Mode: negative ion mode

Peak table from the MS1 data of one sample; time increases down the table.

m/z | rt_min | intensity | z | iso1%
99.007 | 15.57 | 9.0e4 | - | -
118.040 | 15.57 | 8.2e4 | - | -
214.061 | 15.57 | 7.9e4 | - | -
151.050 | 15.57 | 7.6e4 | - | -
130.086 | 15.60 | 1.7e6 | - | -
347.884 | 15.60 | 1.5e6 | - | -
484.848 | 15.60 | 1.3e6 | 1 | 7
171.959 | 15.60 | 1.3e6 | - | -
343.895 | 15.60 | 1.2e6 | - | -
367.880 | 15.60 | 1.0e6 | - | -
86.023 | 15.60 | 9.5e5 | - | -
180.959 | 15.60 | 8.2e5 | - | -
277.923 | 15.60 | 8.0e5 | - | -
546.822 | 15.60 | 7.9e5 | - | -
250.939 | 15.60 | 6.3e5 | - | -
440.883 | 15.60 | 5.5e5 | - | -
449.859 | 15.60 | 4.7e5 | - | -
106.040 | 15.60 | 4.7e5 | - | -
82.973 | 15.60 | 4.3e5 | - | -
824.721 | 15.60 | 4.1e5 | - | -
145.982 | 15.60 | 3.3e5 | - | -
246.941 | 15.60 | 2.8e5 | - | -
590.811 | 15.60 | 2.4e5 | - | -
137.011 | 15.60 | 2.1e5 | - | -
205.006 | 15.60 | 1.8e5 | - | -
256.926 | 15.60 | 1.8e5 | - | -
227.947 | 15.60 | 1.8e5 | - | -
665.774 | 15.60 | 1.7e5 | - | -
652.785 | 15.60 | 1.7e5 | - | -
113.034 | 15.60 | 1.6e5 | - | -
555.822 | 15.60 | 1.6e5 | - | -
168.971 | 15.60 | 1.5e5 | - | -
771.738 | 15.60 | 1.4e5 | - | -
147.961 | 15.60 | 1.4e5 | - | -
348.386 | 15.60 | 1.4e5 | - | -
150.961 | 15.60 | 1.3e5 | - | -
136.008 | 15.60 | 1.2e5 | - | -
524.865 | 15.60 | 1.1e5 | - | -
368.381 | 15.60 | 1.1e5 | - | -
222.914 | 15.60 | 1.0e5 | - | -
136.979 | 15.60 | 9.6e4 | - | -
270.978 | 15.60 | 9.3e4 | - | -
134.972 | 15.60 | 9.1e4 | - | -
133.014 | 15.60 | 9.0e4 | - | -
111.936 | 15.60 | 9.0e4 | - | -
183.012 | 15.60 | 8.6e4 | - | -
143.106 | 15.63 | 1.6e6 | - | -
211.952 | 15.63 | 5.0e5 | - | -
718.756 | 15.63 | 3.0e5 | - | -
85.984 | 15.63 | 2.1e5 | - | -
389.875 | 15.63 | 1.9e5 | - | -
182.987 | 15.63 | 1.8e5 | - | -
116.078 | 15.63 | 1.7e5 | - | -
200.956 | 15.63 | 1.6e5 | - | -
129.015 | 15.63 | 1.6e5 | - | -
156.942 | 15.63 | 1.5e5 | - | -
242.944 | 15.63 | 1.4e5 | - | -
143.990 | 15.63 | 1.1e5 | - | -
371.003 | 15.63 | 1.1e5 | - | -
270.941 | 15.63 | 1.1e5 | - | -
165.972 | 15.63 | 9.2e4 | - | -
133.064 | 15.63 | 8.7e4 | - | -
100.981 | 15.67 | 1.9e5 | - | -
293.918 | 15.67 | 1.4e5 | - | -
266.928 | 15.67 | 1.4e5 | - | -
250.035 | 15.67 | 1.2e5 | - | -
246.929 | 15.67 | 1.1e5 | - | -
92.024 | 15.67 | 9.6e4 | - | -
114.029 | 15.67 | 9.3e4 | - | -
431.866 | 15.67 | 7.8e4 | - | -
97.028 | 15.67 | 7.7e4 | - | -
130.094 | 15.71 | 9.3e4 | - | -
220.177 | 15.75 | 1.7e5 | - | -
82.028 | 15.75 | 8.4e4 | - | -
138.001 | 15.75 | 8.0e4 | - | -
136.008 | 15.78 | 1.3e5 | - | -
310.876 | 15.81 | 6.1e5 | - | -
416.840 | 15.81 | 2.9e5 | - | -
350.868 | 15.81 | 2.8e5 | - | -
185.922 | 15.81 | 1.0e5 | - | -
326.850 | 15.85 | 6.7e5 | - | -
138.940 | 15.88 | 1.8e6 | - | -
342.824 | 15.88 | 1.0e6 | - | -
304.868 | 15.88 | 5.1e5 | - | -
156.950 | 15.88 | 4.9e5 | - | -
244.930 | 15.88 | 3.3e5 | - | -
184.928 | 15.88 | 3.2e5 | - | -
200.172 | 15.88 | 1.1e5 | - | -
282.886 | 15.91 | 9.2e5 | - | -
398.790 | 15.91 | 3.3e5 | - | -
196.905 | 15.91 | 3.1e5 | - | -
404.824 | 15.91 | 2.9e5 | - | -
284.884 | 15.91 | 1.4e5 | - | -
254.031 | 15.91 | 1.0e5 | - | -
420.798 | 15.94 | 1.5e6 | - | -
278.850 | 15.94 | 7.7e5 | - | -
520.753 | 15.94 | 6.2e5 | - | -
382.842 | 15.94 | 5.7e5 | - | -
422.796 | 15.94 | 4.5e5 | - | -
98.947 | 15.94 | 3.9e5 | - | -
285.853 | 15.94 | 2.7e5 | - | -
416.762 | 15.94 | 2.6e5 | - | -
522.752 | 15.94 | 2.3e5 | - | -
238.896 | 15.94 | 2.0e5 | - | -
482.798 | 15.94 | 1.9e5 | - | -
496.709 | 15.98 | 9.2e5 | - | -
414.764 | 15.98 | 7.9e5 | - | -
458.754 | 15.98 | 7.5e5 | - | -
596.664 | 15.98 | 4.2e5 | - | -
498.707 | 15.98 | 3.3e5 | - | -
620.710 | 15.98 | 2.8e5 | - | -
144.953 | 15.98 | 2.4e5 | - | -
558.708 | 15.98 | 2.3e5 | - | -
320.821 | 15.98 | 2.2e5 | - | -
139.968 | 15.98 | 2.2e5 | - | -
460.752 | 15.98 | 2.0e5 | - | -
423.764 | 15.98 | 1.9e5 | - | -
598.663 | 15.98 | 1.9e5 | - | -
143.033 | 15.98 | 1.6e5 | - | -
190.891 | 15.98 | 1.5e5 | - | -
582.753 | 15.98 | 1.4e5 | - | -
403.781 | 15.98 | 1.3e5 | - | -
202.900 | 15.98 | 1.2e5 | - | -
301.827 | 16.01 | 1.4e6 | - | -
574.683 | 16.01 | 1.0e6 | 1 | 21
172.924 | 16.01 | 9.9e5 | - | -
612.638 | 16.01 | 9.7e5 | - | -
674.639 | 16.01 | 8.7e5 | - | -
98.947 | 16.01 | 7.5e5 | - | -
212.879 | 16.01 | 6.7e5 | - | -
712.594 | 16.01 | 5.1e5 | - | -
236.847 | 16.01 | 5.0e5 | - | -
439.738 | 16.01 | 4.7e5 | - | -
392.782 | 16.01 | 4.6e5 | - | -
296.822 | 16.01 | 4.4e5 | - | -
357.793 | 16.01 | 3.6e5 | - | -
714.592 | 16.01 | 3.5e5 | - | -
540.724 | 16.01 | 3.4e5 | - | -
236.850 | 16.01 | 3.3e5 | - | -
160.941 | 16.01 | 3.3e5 | - | -
516.679 | 16.01 | 3.1e5 | - | -
401.782 | 16.01 | 2.9e5 | - | -
478.723 | 16.01 | 2.7e5 | - | -
752.548 | 16.01 | 2.6e5 | - | -
838.591 | 16.01 | 2.5e5 | - | -
310.837 | 16.01 | 2.3e5 | - | -
658.664 | 16.01 | 2.2e5 | - | -
116.962 | 16.01 | 2.2e5 | - | -
577.649 | 16.01 | 2.2e5 | - | -
660.662 | 16.01 | 2.1e5 | - | -
636.618 | 16.01 | 2.1e5 | - | -
634.619 | 16.01 | 2.0e5 | - | -
441.736 | 16.01 | 1.8e5 | - | -
238.875 | 16.01 | 1.8e5 | - | -
366.793 | 16.01 | 1.7e5 | - | -
678.636 | 16.01 | 1.6e5 | - | -
174.923 | 16.01 | 1.6e5 | - | -
654.590 | 16.01 | 1.5e5 | - | -
317.821 | 16.01 | 1.5e5 | - | -
359.791 | 16.01 | 1.4e5 | - | -
539.693 | 16.01 | 1.4e5 | - | -
179.928 | 16.01 | 1.1e5 | - | -
91.030 | 16.01 | 1.1e5 | - | -
124.993 | 16.01 | 1.1e5 | - | -
266.010 | 16.01 | 9.3e4 | - | -
156.006 | 16.01 | 8.7e4 | - | -
636.683 | 16.04 | 1.6e6 | 1 | 8
360.860 | 16.04 | 1.4e6 | - | -
598.727 | 16.04 | 1.3e6 | 1 | 9
256.869 | 16.04 | 7.6e5 | - | -
183.964 | 16.04 | 7.6e5 | - | -
156.912 | 16.04 | 6.4e5 | - | -
650.594 | 16.04 | 6.3e5 | - | -
698.683 | 16.04 | 6.2e5 | - | -
736.639 | 16.04 | 5.7e5 | - | -
340.811 | 16.04 | 5.4e5 | - | -
614.637 | 16.04 | 5.3e5 | - | -
676.637 | 16.04 | 5.3e5 | - | -
303.825 | 16.04 | 5.1e5 | - | -
652.592 | 16.04 | 5.0e5 | - | -
242.894 | 16.04 | 4.5e5 | - | -
440.767 | 16.04 | 4.2e5 | - | -
738.637 | 16.04 | 4.1e5 | - | -
798.639 | 16.04 | 3.7e5 | - | -
568.648 | 16.04 | 3.5e5 | - | -
836.594 | 16.04 | 3.0e5 | - | -
115.974 | 16.04 | 2.9e5 | - | -
134.969 | 16.04 | 2.8e5 | - | -
750.549 | 16.04 | 2.7e5 | - | -
700.682 | 16.04 | 2.7e5 | - | -
460.816 | 16.04 | 2.6e5 | - | -
812.550 | 16.04 | 2.5e5 | - | -
123.979 | 16.04 | 2.4e5 | - | -
145.948 | 16.04 | 2.1e5 | - | -
136.947 | 16.04 | 1.8e5 | - | -
898.594 | 16.04 | 1.8e5 | - | -
505.727 | 16.04 | 1.8e5 | - | -
616.635 | 16.04 | 1.7e5 | - | -
348.793 | 16.04 | 1.7e5 | - | -
900.593 | 16.04 | 1.4e5 | - | -
258.961 | 16.04 | 1.4e5 | - | -
99.044 | 16.04 | 1.3e5 | - | -
790.502 | 16.04 | 1.3e5 | - | -
263.871 | 16.04 | 1.2e5 | - | -
502.769 | 16.04 | 1.2e5 | - | -
282.865 | 16.04 | 1.0e5 | - | -
240.856 | 16.07 | 8.9e5 | - | -
177.930 | 16.07 | 7.6e5 | - | -
138.990 | 16.07 | 6.0e5 | - | -
159.964 | 16.07 | 4.6e5 | - | -
236.872 | 16.07 | 3.8e5 | - | -
219.881 | 16.07 | 3.5e5 | - | -
378.767 | 16.07 | 3.2e5 | - | -
362.858 | 16.07 | 3.0e5 | - | -
116.963 | 16.07 | 2.7e5 | - | -
774.594 | 16.07 | 2.6e5 | - | -
486.748 | 16.07 | 2.2e5 | - | -
800.637 | 16.07 | 2.1e5 | - | -
182.909 | 16.07 | 2.1e5 | - | -
434.734 | 16.07 | 2.0e5 | - | -
487.748 | 16.07 | 2.0e5 | - | -
240.862 | 16.07 | 1.7e5 | - | -
852.503 | 16.07 | 1.6e5 | - | -
467.771 | 16.07 | 1.6e5 | - | -
776.593 | 16.07 | 1.6e5 | - | -
814.548 | 16.07 | 1.6e5 | - | -
101.958 | 16.07 | 1.6e5 | - | -
120.998 | 16.07 | 1.5e5 | - | -
850.505 | 16.07 | 1.3e5 | - | -
579.648 | 16.07 | 1.3e5 | - | -
193.070 | 16.07 | 8.5e4 | - | -
97.982 | 16.11 | 1.2e6 | - | -
570.647 | 16.11 | 2.4e5 | - | -
402.812 | 16.11 | 2.1e5 | - | -
74.966 | 16.11 | 1.9e5 | - | -
162.990 | 16.11 | 1.8e5 | - | -
105.934 | 16.11 | 1.8e5 | - | -
272.837 | 16.11 | 1.6e5 | - | -
602.725 | 16.11 | 1.4e5 | - | -
386.977 | 16.11 | 1.0e5 | - | -
162.041 | 16.11 | 8.9e4 | - | -
137.995 | 16.11 | 8.0e4 | - | -
239.861 | 16.14 | 3.1e5 | - | -
118.962 | 16.14 | 2.9e5 | - | -
159.005 | 16.14 | 2.9e5 | - | -
213.931 | 16.14 | 2.0e5 | - | -
100.963 | 16.14 | 1.9e5 | - | -
124.974 | 16.14 | 1.5e5 | - | -
122.031 | 16.14 | 1.5e5 | - | -
194.948 | 16.14 | 1.1e5 | - | -
199.133 | 16.14 | 1.0e5 | - | -
246.026 | 16.14 | 9.7e4 | - | -
84.008 | 16.18 | 1.5e6 | - | -
106.040 | 16.18 | 4.5e5 | - | -
160.942 | 16.18 | 1.9e5 | - | -
160.955 | 16.18 | 1.9e5 | - | -
196.925 | 16.18 | 1.1e5 | - | -
160.939 | 16.18 | 1.1e5 | - | -
97.028 | 16.18 | 1.0e5 | - | -
140.971 | 16.22 | 1.5e5 | - | -
271.118 | 16.22 | 9.2e4 | - | -
250.047 | 16.22 | 8.9e4 | - | -
146.100 | 16.22 | 8.8e4 | - | -
150.000 | 16.25 | 1.5e5 | - | -
182.017 | 16.25 | 1.1e5 | - | -
134.034 | 16.25 | 1.0e5 | - | -
99.018 | 16.25 | 1.0e5 | - | -
207.015 | 16.25 | 9.9e4 | - | -
172.916 | 16.29 | 1.6e5 | - | -
257.238 | 16.29 | 8.6e4 | - | -
204.023 | 16.33 | 1.4e5 | - | -
124.993 | 16.33 | 9.5e4 | - | -
254.862 | 16.33 | 9.3e4 | - | -
159.101 | 16.33 | 8.9e4 | - | -
165.054 | 16.33 | 8.3e4 | - | -
143.106 | 16.36 | 1.6e6 | - | -
151.997 | 16.36 | 9.2e4 | - | -
144.019 | 16.36 | 8.2e4 | - | -
109.003 | 16.39 | 7.1e5 | - | -
123.900 | 16.39 | 2.0e5 | - | -
132.055 | 16.39 | 1.4e5 | - | -
125.899 | 16.39 | 9.0e4 | - | -
127.050 | 16.39 | 8.3e4 | - | -
163.013 | 16.39 | 8.1e4 | - | -
178.036 | 16.43 | 1.0e5 | - | -
300.953 | 16.43 | 9.2e4 | - | -
210.014 | 16.46 | 1.5e5 | - | -
136.019 | 16.46 | 1.1e5 | - | -
300.026 | 16.50 | 1.3e5 | - | -
136.039 | 16.50 | 7.8e4 | - | -
180.017 | 16.50 | 7.7e4 | - | -
114.935 | 16.57 | 6.8e5 | - | -
116.933 | 16.57 | 2.7e5 | - | -
145.085 | 16.57 | 8.5e4 | - | -
260.879 | 16.61 | 1.6e5 | - | -
253.216 | 16.61 | 9.1e4 | - | -
205.866 | 16.64 | 1.0e5 | - | -
257.102 | 16.64 | 8.2e4 | - | -
150.000 | 16.68 | 1.4e5 | - | -
200.009 | 16.68 | 1.2e5 | - | -
132.019 | 16.68 | 1.2e5 | - | -
342.824 | 16.68 | 1.0e5 | - | -
225.015 | 16.72 | 1.1e5 | - | -
218.030 | 16.72 | 1.0e5 | - | -
203.868 | 16.72 | 9.6e4 | - | -
326.850 | 16.72 | 9.4e4 | - | -
196.025 | 16.72 | 8.8e4 | - | -
178.933 | 16.75 | 1.8e5 | - | -
136.008 | 16.75 | 1.1e5 | - | -
177.012 | 16.75 | 1.1e5 | - | -
136.019 | 16.79 | 1.1e5 | - | -
166.014 | 16.79 | 8.6e4 | - | -
166.053 | 16.82 | 1.7e6 | - | -
349.021 | 16.82 | 8.9e5 | 1 | 20
72.992 | 16.82 | 5.6e5 | - | -
204.912 | 16.82 | 1.7e5 | - | -
219.999 | 16.82 | 1.0e5 | - | -
141.019 | 16.86 | 4.6e5 | - | -
150.000 | 16.86 | 1.6e5 | - | -
119.006 | 16.86 | 1.3e5 | - | -
171.030 | 16.86 | 8.7e4 | - | -
222.014 | 16.86 | 7.6e4 | - | -
186.012 | 16.86 | 7.5e4 | - | -
143.106 | 16.89 | 1.6e6 | - | -
136.009 | 16.89 | 1.1e5 | - | -
213.004 | 16.89 | 9.4e4 | - | -
193.070 | 16.89 | 7.7e4 | - | -
166.956 | 16.93 | 8.6e4 | - | -
175.025 | 16.96 | 9.3e4 | - | -
197.080 | 16.96 | 8.9e4 | - | -
267.026 | 16.96 | 7.8e4 | - | -
180.003 | 17.00 | 1.3e5 | - | -
227.020 | 17.00 | 8.1e4 | - | -
240.998 | 17.03 | 9.8e4 | - | -
228.931 | 17.03 | 9.7e4 | - | -
143.008 | 17.03 | 9.0e4 | - | -
244.904 | 17.07 | 1.4e5 | - | -
143.106 | 17.10 | 1.4e6 | - | -
127.997 | 17.10 | 1.8e5 | - | -
107.049 | 17.10 | 1.0e5 | - | -
202.036 | 17.17 | 1.0e5 | - | -
204.999 | 17.21 | 4.5e5 | - | -
230.031 | 17.21 | 1.3e5 | - | -
220.177 | 17.21 | 1.2e5 | - | -
143.106 | 17.24 | 1.5e6 | - | -
101.059 | 17.24 | 1.5e6 | - | -
162.959 | 17.24 | 2.1e5 | - | -
321.026 | 17.24 | 1.2e5 | - | -
201.004 | 17.24 | 1.0e5 | - | -
91.030 | 17.32 | 1.1e5 | - | -
150.000 | 17.35 | 1.4e5 | - | -
153.091 | 17.39 | 8.0e4 | - | -
248.972 | 17.42 | 2.7e5 | - | -
151.013 | 17.42 | 9.4e4 | - | -
84.008 | 17.46 | 1.4e6 | - | -
86.023 | 17.49 | 8.4e5 | - | -
184.966 | 17.53 | 8.9e4 | - | -
106.040 | 17.70 | 4.4e5 | - | -
156.907 | 17.74 | 1.1e5 | - | -
116.927 | 17.77 | 8.5e4 | - | -
180.957 | 17.87 | 7.6e4 | - | -
139.005 | 17.94 | 9.7e4 | - | -
143.106 | 17.98 | 1.5e6 | - | -
84.008 | 17.98 | 1.3e6 | - | -
303.232 | 18.02 | 8.1e4 | - | -
150.000 | 18.08 | 1.2e5 | - | -
222.041 | 18.12 | 1.8e5 | - | -
122.034 | 18.12 | 9.5e4 | - | -
136.050 | 18.12 | 8.4e4 | - | -
106.040 | 18.16 | 3.3e5 | - | -
148.050 | 18.16 | 8.8e4 | - | -
182.963 | 18.16 | 8.8e4 | - | -
136.019 | 18.26 | 9.7e4 | - | -
118.003 | 18.29 | 1.6e6 | - | -
155.008 | 18.33 | 8.2e4 | - | -
130.086 | 18.37 | 1.5e6 | - | -
150.000 | 18.37 | 1.1e5 | - | -
181.034 | 18.47 | 9.6e4 | - | -
84.008 | 18.54 | 1.2e6 | - | -
215.091 | 18.54 | 1.3e5 | - | -
91.030 | 18.68 | 8.6e4 | - | -
118.003 | 18.72 | 1.6e6 | - | -
87.044 | 18.83 | 6.5e5 | - | -
143.106 | 18.87 | 1.6e6 | - | -
118.003 | 18.90 | 1.4e6 | - | -
107.035 | 18.90 | 1.0e5 | - | -
130.086 | 18.94 | 1.4e6 | - | -
106.040 | 19.00 | 4.0e5 | - | -
136.050 | 19.00 | 1.2e5 | - | -
136.009 | 19.25 | 8.1e4 | - | -
130.086 | 19.50 | 1.3e6 | - | -
84.008 | 19.53 | 1.2e6 | - | -
136.008 | 19.92 | 7.8e4 | - | -
91.030 | 19.92 | 7.8e4 | - | -
84.008 | 19.95 | 1.0e6 | - | -
143.106 | 20.06 | 1.5e6 | - | -
84.008 | 20.13 | 9.7e5 | - | -
152.070 | 20.16 | 8.1e4 | - | -
122.034 | 20.19 | 9.8e4 | - | -
136.050 | 20.26 | 1.0e5 | - | -
